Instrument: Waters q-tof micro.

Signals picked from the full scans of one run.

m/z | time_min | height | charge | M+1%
747.568 | 4.90 | 1.8e4 | - | -
824.622 | 4.91 | 1.7e4 | 1 | 57
738.543 | 4.91 | 1.9e4 | 1 | 50
816.554 | 4.91 | 1.4e4 | 1 | 36
653.550 | 4.91 | 1.2e4 | 1 | 49
794.571 | 4.92 | 3.5e5 | 1 | 49
772.582 | 4.93 | 1.7e4 | - | -
790.544 | 4.93 | 5.0e4 | 1 | 45
768.554 | 4.93 | 1.7e6 | 1 | 46
820.619 | 4.93 | 7.7e4 | 1 | 55
627.534 | 4.93 | 7.1e4 | 1 | 50
692.522 | 4.93 | 2.7e4 | 1 | 44
768.835 | 4.93 | 1.9e4 | - | -
862.632 | 4.95 | 1.6e4 | - | -
718.539 | 4.96 | 6.5e5 | 1 | 40
822.635 | 4.96 | 5.3e4 | 1 | 51
577.519 | 4.96 | 5.1e4 | 1 | 44
748.585 | 4.96 | 2.4e5 | 1 | 46
740.522 | 4.96 | 2.2e4 | 1 | 42
796.621 | 4.97 | 3.4e5 | 1 | 49
776.606 | 4.97 | 2.9e4 | - | -
744.554 | 4.97 | 6.8e5 | 1 | 43
603.535 | 4.97 | 4.0e4 | 1 | 42
766.538 | 4.98 | 2.9e4 | 1 | 46
776.563 | 5.00 | 1.9e5 | 1 | 46
836.616 | 5.00 | 1.0e5 | 1 | 56
798.543 | 5.00 | 1.2e4 | 1 | 56
770.591 | 5.00 | 1.5e5 | 1 | 47
778.573 | 5.01 | 1.1e5 | 1 | 45
752.559 | 5.03 | 6.8e5 | 1 | 46
794.604 | 5.03 | 1.1e5 | 1 | 52
733.620 | 5.03 | 2.9e4 | 1 | 51
774.529 | 5.03 | 1.7e4 | 1 | 48
611.540 | 5.03 | 1.2e4 | 1 | 44
812.617 | 5.03 | 7.6e5 | 1 | 49
540.535 | 5.03 | 8.3e4 | 1 | 38
834.599 | 5.03 | 2.5e4 | 1 | 55
718.571 | 5.05 | 5.0e5 | 1 | 41
740.552 | 5.05 | 2.1e4 | 1 | 46
744.573 | 5.06 | 3.3e5 | 1 | 44
838.632 | 5.06 | 1.9e5 | 1 | 52
748.588 | 5.06 | 3.6e5 | 1 | 43
800.617 | 5.06 | 3.0e5 | 1 | 49
766.554 | 5.06 | 1.9e4 | - | -
824.620 | 5.07 | 1.7e4 | 1 | 47
820.593 | 5.07 | 1.7e4 | 1 | 52
726.544 | 5.07 | 4.1e4 | 1 | 52
774.601 | 5.08 | 7.7e5 | 1 | 46
797.596 | 5.09 | 3.2e4 | - | -
756.557 | 5.10 | 1.4e4 | - | -
784.565 | 5.10 | 1.6e4 | 1 | 33
768.587 | 5.10 | 8.4e4 | 1 | 46
822.636 | 5.11 | 1.0e5 | 1 | 54
746.885 | 5.11 | 3.4e4 | - | -
747.046 | 5.11 | 1.2e4 | - | -
746.607 | 5.12 | 2.2e6 | 1 | 44
796.620 | 5.12 | 1.8e5 | 1 | 49
754.576 | 5.12 | 6.5e4 | 1 | 46
534.525 | 5.12 | 2.3e5 | 1 | 39
552.536 | 5.12 | 5.1e4 | 1 | 38
574.518 | 5.12 | 1.2e4 | 1 | 40
784.621 | 5.13 | 1.7e4 | 1 | 52
720.592 | 5.13 | 2.6e6 | 1 | 42
720.864 | 5.13 | 4.8e4 | 1 | 4
721.022 | 5.13 | 2.0e4 | - | -
184.074 | 5.13 | 1.6e4 | 1 | 7
794.573 | 5.14 | 9.8e4 | 1 | 49
742.573 | 5.14 | 7.5e4 | 1 | 48
718.570 | 5.14 | 1.2e4 | - | -
772.622 | 5.15 | 1.7e5 | 1 | 46
864.649 | 5.16 | 3.7e4 | 1 | 56
792.556 | 5.16 | 1.5e4 | - | -
770.573 | 5.17 | 1.9e5 | 1 | 48
838.634 | 5.17 | 4.5e5 | 1 | 52
778.576 | 5.17 | 1.5e5 | 1 | 49
860.616 | 5.17 | 2.5e4 | 1 | 55
752.561 | 5.18 | 2.8e5 | 1 | 47
774.539 | 5.18 | 1.5e4 | 1 | 59
890.665 | 5.18 | 1.1e4 | 1 | 63
740.561 | 5.20 | 2.0e4 | 1 | 37
766.575 | 5.20 | 1.5e4 | 1 | 51
782.573 | 5.20 | 2.3e4 | 1 | 48
706.542 | 5.20 | 1.2e4 | 1 | 41
812.618 | 5.21 | 1.8e5 | 1 | 53
826.634 | 5.21 | 2.0e4 | 1 | 54
758.573 | 5.21 | 3.4e4 | 1 | 48
834.603 | 5.21 | 1.9e4 | 1 | 57
728.561 | 5.21 | 4.0e4 | 1 | 48
676.529 | 5.21 | 2.1e4 | 1 | 41
820.621 | 5.22 | 1.2e4 | 1 | 50
732.558 | 5.22 | 1.1e5 | 1 | 45
702.545 | 5.23 | 2.6e5 | 1 | 43
724.527 | 5.23 | 2.6e4 | 1 | 46
313.275 | 5.24 | 1.4e4 | 1 | 20
584.526 | 5.24 | 1.3e4 | 1 | 38
589.481 | 5.24 | 2.2e4 | 1 | 48
311.259 | 5.24 | 1.3e4 | 1 | 22
549.490 | 5.24 | 1.2e4 | 1 | 37
794.602 | 5.24 | 1.8e4 | 1 | 49
615.497 | 5.24 | 1.4e4 | 1 | 40
605.456 | 5.24 | 1.1e4 | 1 | 44
760.605 | 5.25 | 2.4e4 | 1 | 42
780.591 | 5.26 | 2.7e4 | 1 | 52
760.618 | 5.26 | 1.4e4 | - | -
836.617 | 5.27 | 2.9e4 | 1 | 49
822.620 | 5.27 | 2.4e4 | - | -
754.575 | 5.28 | 5.1e4 | 1 | 46
704.557 | 5.28 | 3.2e4 | 1 | 42
799.640 | 5.28 | 1.6e4 | - | -
864.651 | 5.28 | 2.8e4 | 1 | 61
826.577 | 5.28 | 1.9e4 | 1 | 51
811.604 | 5.28 | 4.8e4 | - | -
734.606 | 5.28 | 3.6e4 | 1 | 45
822.633 | 5.29 | 2.0e4 | 1 | 59
818.571 | 5.29 | 2.1e4 | 1 | 49
766.579 | 5.29 | 1.5e4 | 1 | 44
796.589 | 5.30 | 3.1e5 | 1 | 49
785.654 | 5.30 | 3.9e4 | 1 | 52
814.635 | 5.31 | 5.6e5 | 1 | 50
817.645 | 5.31 | 1.6e4 | - | -
784.586 | 5.32 | 6.1e4 | 1 | 43
762.884 | 5.32 | 3.8e4 | - | -
763.047 | 5.32 | 1.4e4 | 1 | 9
762.604 | 5.33 | 2.2e6 | 1 | 45
184.074 | 5.33 | 1.2e4 | 1 | 7
788.620 | 5.35 | 3.5e6 | 1 | 52
770.573 | 5.35 | 1.1e5 | 1 | 49
788.905 | 5.35 | 9.0e4 | - | -
789.069 | 5.35 | 4.3e4 | - | -
789.144 | 5.35 | 1.5e4 | - | -
789.291 | 5.35 | 1.2e4 | 1 | 26
811.669 | 5.35 | 8.3e4 | 1 | 55
810.601 | 5.35 | 1.2e5 | - | -
759.640 | 5.37 | 4.7e4 | - | -
826.576 | 5.37 | 1.9e4 | 1 | 54
778.578 | 5.37 | 1.8e4 | 1 | 53
878.591 | 5.37 | 1.1e4 | 1 | 63
760.625 | 5.38 | 6.5e4 | - | -
798.639 | 5.38 | 1.2e5 | 1 | 50
824.654 | 5.38 | 4.7e4 | 1 | 47
785.654 | 5.38 | 4.1e4 | 1 | 64
836.616 | 5.39 | 3.3e4 | 1 | 49
820.623 | 5.39 | 1.3e4 | 1 | 44
734.607 | 5.39 | 8.6e4 | 1 | 47
822.631 | 5.40 | 4.7e4 | 1 | 56
761.627 | 5.40 | 2.8e4 | - | -
780.592 | 5.44 | 2.5e4 | 1 | 53
772.587 | 5.44 | 5.8e4 | 1 | 48
848.651 | 5.44 | 3.1e4 | 1 | 59
796.593 | 5.44 | 2.2e4 | - | -
786.638 | 5.44 | 1.1e4 | - | -
754.576 | 5.44 | 8.9e4 | 1 | 46
840.650 | 5.45 | 6.9e4 | 1 | 56
720.556 | 5.47 | 1.6e6 | 1 | 40
579.536 | 5.47 | 1.3e5 | 1 | 39
742.538 | 5.47 | 7.0e4 | 1 | 42
720.827 | 5.47 | 1.3e4 | - | -
746.571 | 5.48 | 9.3e5 | 1 | 43
605.552 | 5.48 | 5.5e4 | 1 | 42
866.665 | 5.48 | 3.3e4 | 1 | 56
824.652 | 5.49 | 5.9e4 | 1 | 55
776.617 | 5.49 | 3.4e4 | 1 | 48
768.553 | 5.49 | 4.8e4 | 1 | 50
475.415 | 5.50 | 2.5e4 | 1 | 32
548.505 | 5.50 | 1.2e4 | 1 | 41
419.353 | 5.50 | 1.2e4 | 1 | 33
804.589 | 5.51 | 1.4e4 | 1 | 68
787.667 | 5.51 | 2.0e4 | - | -
798.631 | 5.52 | 4.3e4 | - | -
785.655 | 5.52 | 2.5e4 | 1 | 58
756.594 | 5.54 | 1.5e4 | 1 | 50
780.591 | 5.54 | 1.1e5 | 1 | 50
828.649 | 5.54 | 4.2e4 | 1 | 57
822.646 | 5.54 | 2.3e4 | 1 | 51
813.683 | 5.54 | 1.9e4 | 1 | 50
802.633 | 5.55 | 1.1e5 | 1 | 50
825.622 | 5.56 | 1.5e4 | 1 | 27
799.668 | 5.56 | 1.1e5 | 1 | 53
565.568 | 5.56 | 1.6e4 | 1 | 38
761.651 | 5.56 | 1.1e4 | 1 | 54
821.651 | 5.56 | 2.3e4 | - | -
840.648 | 5.57 | 9.3e4 | 1 | 50
862.630 | 5.57 | 1.5e4 | 1 | 63
772.614 | 5.57 | 5.9e4 | 1 | 48
794.599 | 5.57 | 1.1e4 | 1 | 50
776.620 | 5.58 | 4.7e4 | 1 | 50
798.610 | 5.58 | 1.7e4 | - | -
850.668 | 5.60 | 2.8e4 | 1 | 56
773.644 | 5.61 | 2.0e4 | - | -
824.649 | 5.62 | 5.5e4 | 1 | 60
796.620 | 5.62 | 3.3e4 | 1 | 53
782.605 | 5.63 | 2.2e4 | 1 | 54
786.582 | 5.64 | 2.9e4 | 1 | 49
838.592 | 5.64 | 1.5e4 | 1 | 42
748.622 | 5.64 | 1.1e6 | 1 | 44
770.604 | 5.64 | 1.1e5 | 1 | 47
774.638 | 5.66 | 2.5e5 | 1 | 48
780.592 | 5.68 | 2.7e4 | 1 | 53
798.605 | 5.69 | 4.5e4 | 1 | 47
683.503 | 5.69 | 1.1e4 | 1 | 55
667.529 | 5.70 | 1.8e4 | 1 | 34
801.663 | 5.71 | 2.6e4 | - | -
760.587 | 5.72 | 1.7e4 | 1 | 48
730.576 | 5.72 | 3.7e4 | 1 | 45
704.560 | 5.72 | 1.3e4 | 1 | 47
659.502 | 5.73 | 1.6e4 | - | -
643.528 | 5.74 | 2.8e4 | 1 | 47
607.470 | 5.74 | 1.4e4 | 1 | 42
640.587 | 5.74 | 1.1e4 | 1 | 41
633.486 | 5.75 | 4.2e4 | 1 | 41
591.497 | 5.75 | 3.8e4 | 1 | 37
339.290 | 5.75 | 3.8e4 | 1 | 25
892.681 | 5.75 | 2.2e4 | 1 | 59
551.504 | 5.75 | 1.9e4 | 1 | 37
586.542 | 5.75 | 1.4e4 | 1 | 38
617.512 | 5.75 | 8.4e4 | 1 | 41
313.275 | 5.75 | 5.7e4 | 1 | 20
612.557 | 5.75 | 5.1e4 | 1 | 43
577.520 | 5.75 | 3.2e4 | 1 | 40
638.573 | 5.75 | 2.2e4 | 1 | 46
816.651 | 5.77 | 2.7e5 | 1 | 50
838.633 | 5.77 | 4.2e4 | 1 | 52
842.665 | 5.78 | 1.4e5 | 1 | 55
826.670 | 5.78 | 2.9e4 | 1 | 55
864.648 | 5.78 | 2.2e4 | 1 | 55
732.590 | 5.78 | 1.5e4 | 1 | 42
706.576 | 5.79 | 1.6e4 | 1 | 43
835.668 | 5.80 | 1.7e5 | 1 | 51
813.975 | 5.80 | 2.2e4 | - | -
813.686 | 5.81 | 1.8e6 | 1 | 50
851.643 | 5.81 | 2.5e4 | 1 | 59
903.656 | 5.81 | 1.5e4 | 1 | 57
790.633 | 5.82 | 1.8e5 | 1 | 47
839.695 | 5.82 | 1.6e4 | 1 | 47
812.617 | 5.82 | 1.9e4 | - | -
809.653 | 5.86 | 8.0e4 | 1 | 49
825.628 | 5.86 | 1.5e4 | - | -
877.645 | 5.86 | 1.2e4 | 1 | 49
787.671 | 5.86 | 4.2e5 | 1 | 52
868.681 | 5.86 | 3.1e4 | 1 | 56
826.665 | 5.87 | 2.2e4 | - | -
850.641 | 5.87 | 1.6e4 | - | -
894.698 | 5.87 | 1.2e4 | 1 | 64
628.604 | 5.89 | 2.9e4 | 1 | 46
646.615 | 5.89 | 1.6e4 | 1 | 48
668.596 | 5.89 | 2.7e4 | 1 | 43
684.571 | 5.89 | 1.6e4 | 1 | 39
704.667 | 5.89 | 1.1e4 | 1 | 52
800.619 | 5.90 | 1.8e4 | - | -
876.686 | 5.91 | 1.6e4 | 1 | 65
782.606 | 5.93 | 1.3e4 | 1 | 57
846.675 | 5.93 | 1.2e4 | 1 | 52
832.665 | 5.93 | 4.4e4 | 1 | 54
810.681 | 5.93 | 3.1e4 | 1 | 58
792.672 | 5.93 | 1.6e4 | 1 | 49
848.641 | 5.94 | 1.5e4 | 1 | 53
852.685 | 5.94 | 1.3e4 | 1 | 56
748.587 | 5.95 | 2.0e4 | 1 | 50
774.602 | 5.95 | 1.4e4 | 1 | 49
815.701 | 5.98 | 1.4e5 | 1 | 52
837.684 | 5.98 | 2.6e4 | 1 | 56
806.650 | 5.99 | 2.4e4 | 1 | 55
784.666 | 5.99 | 1.8e4 | 1 | 49
668.597 | 6.00 | 1.5e4 | 1 | 50
628.603 | 6.00 | 1.2e4 | 1 | 50
828.694 | 6.03 | 1.7e4 | 1 | 38
789.686 | 6.03 | 3.0e4 | 1 | 49
827.700 | 6.03 | 2.5e4 | - | -
852.685 | 6.08 | 3.4e4 | 1 | 57
801.685 | 6.09 | 1.3e5 | - | -
802.678 | 6.09 | 1.1e5 | 1 | 39
823.671 | 6.09 | 2.5e4 | 1 | 65
822.675 | 6.10 | 2.0e4 | - | -
647.459 | 6.11 | 5.4e5 | 1 | 43
776.654 | 6.11 | 7.1e4 | 1 | 50
804.679 | 6.11 | 1.1e4 | - | -
577.518 | 6.17 | 1.4e4 | 1 | 41
920.713 | 6.18 | 1.4e4 | - | -
844.681 | 6.20 | 8.2e4 | 1 | 52
870.697 | 6.20 | 1.1e5 | 1 | 55
892.680 | 6.21 | 1.2e4 | 1 | 56
645.544 | 6.21 | 2.1e4 | 1 | 43
619.528 | 6.21 | 1.8e4 | 1 | 39
661.518 | 6.21 | 1.8e4 | - | -
635.503 | 6.21 | 1.6e4 | 1 | 36
896.713 | 6.21 | 2.2e4 | 1 | 58
894.698 | 6.23 | 1.3e4 | 1 | 47
841.723 | 6.25 | 2.7e4 | 1 | 72
856.622 | 6.25 | 3.0e4 | - | -
818.666 | 6.26 | 2.2e6 | 1 | 49
840.648 | 6.26 | 1.9e5 | 1 | 52
818.956 | 6.26 | 3.8e4 | - | -
819.125 | 6.26 | 1.4e4 | 1 | 5
908.637 | 6.26 | 3.1e4 | 1 | 55
857.625 | 6.26 | 1.6e4 | 1 | 41
876.718 | 6.27 | 1.4e4 | 1 | 60
837.683 | 6.30 | 9.6e4 | 1 | 53
905.673 | 6.30 | 1.3e4 | 1 | 51
853.657 | 6.30 | 1.3e4 | 1 | 80
815.701 | 6.30 | 6.3e5 | 1 | 51
630.619 | 6.31 | 1.3e5 | 1 | 45
648.630 | 6.31 | 7.2e4 | 1 | 48
670.612 | 6.31 | 5.8e4 | 1 | 46
706.684 | 6.32 | 2.8e4 | 1 | 54
686.586 | 6.32 | 2.5e4 | 1 | 49
828.652 | 6.33 | 1.2e4 | 1 | 52
622.614 | 6.36 | 1.3e4 | 1 | 49
604.605 | 6.36 | 2.7e4 | 1 | 43
644.597 | 6.36 | 2.4e4 | 1 | 50
660.570 | 6.36 | 1.1e4 | 1 | 46
1000.776 | 6.40 | 1.3e4 | 1 | 73
834.682 | 6.41 | 3.9e4 | 1 | 53
812.699 | 6.41 | 3.5e4 | 1 | 49
794.689 | 6.42 | 1.5e4 | 1 | 54
850.657 | 6.42 | 1.2e4 | 1 | 58
650.646 | 6.46 | 9.2e4 | 1 | 47
672.628 | 6.46 | 5.1e4 | 1 | 46
817.718 | 6.46 | 2.7e4 | 1 | 57
688.602 | 6.46 | 2.3e4 | 1 | 45
708.700 | 6.46 | 2.2e4 | 1 | 51
829.717 | 6.50 | 1.3e4 | - | -
646.613 | 6.51 | 1.5e4 | 1 | 43
830.706 | 6.51 | 2.4e4 | - | -
624.630 | 6.51 | 2.1e4 | 1 | 47
804.686 | 6.52 | 2.7e4 | 1 | 49
831.708 | 6.52 | 1.2e4 | - | -
602.553 | 6.53 | 1.2e4 | 1 | 41
658.612 | 6.57 | 1.2e4 | 1 | 48
872.711 | 6.59 | 5.6e4 | 1 | 58
898.727 | 6.60 | 4.9e4 | 1 | 56
922.726 | 6.62 | 1.2e4 | 1 | 56
846.695 | 6.64 | 5.3e4 | 1 | 56
874.717 | 6.65 | 1.1e4 | - | -
976.773 | 6.69 | 1.8e4 | 1 | 63
736.646 | 6.69 | 1.4e4 | 1 | 55
731.559 | 6.69 | 1.3e4 | 1 | 60
1002.790 | 6.69 | 2.6e4 | 1 | 60
710.630 | 6.69 | 1.7e4 | 1 | 52
757.575 | 6.69 | 1.2e4 | - | -
843.732 | 6.70 | 1.5e4 | 1 | 68
1028.805 | 6.76 | 2.0e4 | 1 | 79
830.665 | 6.76 | 1.3e4 | 1 | 59
632.635 | 6.77 | 9.5e4 | 1 | 47
672.627 | 6.77 | 7.3e4 | 1 | 42
650.645 | 6.77 | 5.6e4 | 1 | 48
708.699 | 6.77 | 3.2e4 | 1 | 47
688.601 | 6.77 | 2.5e4 | 1 | 49
721.563 | 6.85 | 2.6e4 | - | -
698.630 | 6.86 | 1.7e6 | 1 | 43
698.898 | 6.86 | 1.4e4 | - | -
703.585 | 6.86 | 1.9e5 | 1 | 44
719.560 | 6.86 | 1.3e5 | 1 | 46
467.410 | 6.86 | 1.1e5 | 1 | 30
726.660 | 6.86 | 1.1e5 | 1 | 47
739.657 | 6.86 | 5.0e4 | 1 | 49
725.643 | 6.86 | 1.8e4 | - | -
652.661 | 6.90 | 5.5e4 | 1 | 46
674.642 | 6.90 | 2.3e4 | 1 | 50
882.735 | 6.92 | 2.2e4 | 1 | 71
903.664 | 6.92 | 1.3e4 | 1 | 60
926.759 | 6.96 | 3.3e4 | 1 | 61
978.789 | 6.99 | 1.4e4 | 1 | 67
874.727 | 7.01 | 6.6e4 | 1 | 56
900.743 | 7.01 | 5.4e4 | 1 | 58
1004.806 | 7.02 | 2.9e4 | 1 | 69
1030.821 | 7.03 | 2.9e4 | 1 | 73
769.632 | 7.05 | 1.4e4 | - | -
785.606 | 7.05 | 1.9e4 | 1 | 60
764.677 | 7.05 | 3.1e4 | 1 | 61
759.591 | 7.06 | 2.9e4 | - | -
743.617 | 7.06 | 2.5e4 | 1 | 46
738.661 | 7.07 | 5.6e4 | 1 | 50
760.593 | 7.07 | 1.5e4 | 1 | 43
712.646 | 7.07 | 1.3e4 | 1 | 53
850.709 | 7.11 | 2.9e4 | 1 | 64
871.638 | 7.11 | 2.4e4 | 1 | 68
855.664 | 7.11 | 2.2e4 | 1 | 62
921.745 | 7.21 | 5.4e4 | 1 | 71
197.081 | 7.21 | 4.5e4 | 1 | 11
901.647 | 7.21 | 3.6e4 | 1 | 64
880.718 | 7.22 | 1.1e5 | 1 | 67
885.674 | 7.22 | 8.3e4 | 1 | 66
863.691 | 7.22 | 4.9e4 | 1 | 65
908.746 | 7.22 | 4.4e4 | 1 | 60
907.730 | 7.22 | 1.9e4 | - | -
367.336 | 7.25 | 4.0e4 | 1 | 29
928.774 | 7.28 | 5.4e4 | 1 | 63
954.790 | 7.29 | 5.7e4 | 1 | 60
980.805 | 7.29 | 2.3e4 | 1 | 63
894.620 | 7.29 | 1.5e4 | 1 | 63
832.698 | 7.29 | 2.3e5 | 1 | 64
854.680 | 7.29 | 3.7e4 | 1 | 65
870.654 | 7.29 | 2.2e4 | 1 | 61
1006.821 | 7.30 | 2.3e4 | 1 | 64
1032.838 | 7.31 | 1.7e4 | 1 | 71
902.759 | 7.34 | 3.3e4 | 1 | 57
797.663 | 7.37 | 1.3e4 | 1 | 57
813.637 | 7.38 | 1.3e4 | 1 | 55
792.707 | 7.38 | 3.1e4 | 1 | 67
771.647 | 7.39 | 2.7e4 | 1 | 51
